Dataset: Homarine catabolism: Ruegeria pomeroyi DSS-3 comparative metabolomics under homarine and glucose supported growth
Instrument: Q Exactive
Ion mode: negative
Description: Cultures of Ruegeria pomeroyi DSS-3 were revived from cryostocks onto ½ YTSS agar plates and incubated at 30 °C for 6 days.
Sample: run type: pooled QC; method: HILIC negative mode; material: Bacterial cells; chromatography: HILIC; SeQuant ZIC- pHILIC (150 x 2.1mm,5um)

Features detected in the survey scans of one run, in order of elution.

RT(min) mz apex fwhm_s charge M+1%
24.87 131.0452 1.5e5 7 - -
24.87 77.0133 1.4e5 10 - -
24.87 107.0113 1.1e5 60 - -
24.87 204.0521 1.1e5 21 - -
24.87 294.0844 8.2e4 6 - -
24.87 164.0569 8.0e4 14 - -
24.87 127.0389 6.7e4 7 - -
24.88 162.0300 4.0e5 66 - -
24.88 132.0193 3.7e5 66 - -
24.88 124.0141 3.6e5 39 - -
24.88 109.0032 3.1e5 8 - -
24.88 103.0025 2.8e5 62 - -
24.88 163.0505 2.0e5 79 - -
24.88 106.0160 1.9e5 12 - -
24.88 142.0612 1.8e5 67 - -
24.88 93.0446 1.6e5 21 - -
24.88 80.0242 1.3e5 9 - -
24.88 175.0253 1.1e5 10 - -
24.88 163.0253 1.1e5 5 - -
24.88 156.0294 9.8e4 27 - -
24.88 234.0994 9.1e4 8 - -
24.88 152.0091 6.9e4 7 - -
24.88 204.0772 6.7e4 7 - -
24.90 118.0134 1.4e5 23 - -
24.90 121.0144 7.1e4 15 - -
24.91 144.0292 2.9e5 43 - -
24.91 112.0504 2.3e5 65 - -
24.91 96.0555 2.3e5 92 - -
24.91 108.0272 2.0e5 46 - -
24.91 117.0294 1.8e5 7 - -
24.91 112.0222 1.4e5 16 - -
24.91 113.0232 8.9e4 9 - -
24.91 152.0343 8.9e4 7 - -
24.91 152.0820 8.0e4 11 - -
24.91 144.0404 8.0e4 5 - -
24.91 202.0617 6.7e4 7 - -
24.93 83.0000 2.3e5 56 - -
24.93 158.0562 9.1e4 14 - -
24.93 93.0196 9.0e4 27 - -
24.93 151.0697 7.0e4 18 - -
24.93 253.0577 5.3e4 4 - -
24.94 138.0186 2.2e5 68 - -
24.94 84.9895 9.0e4 5 - -
24.94 115.0219 5.9e4 5 - -
24.96 111.0077 5.5e4 3 - -
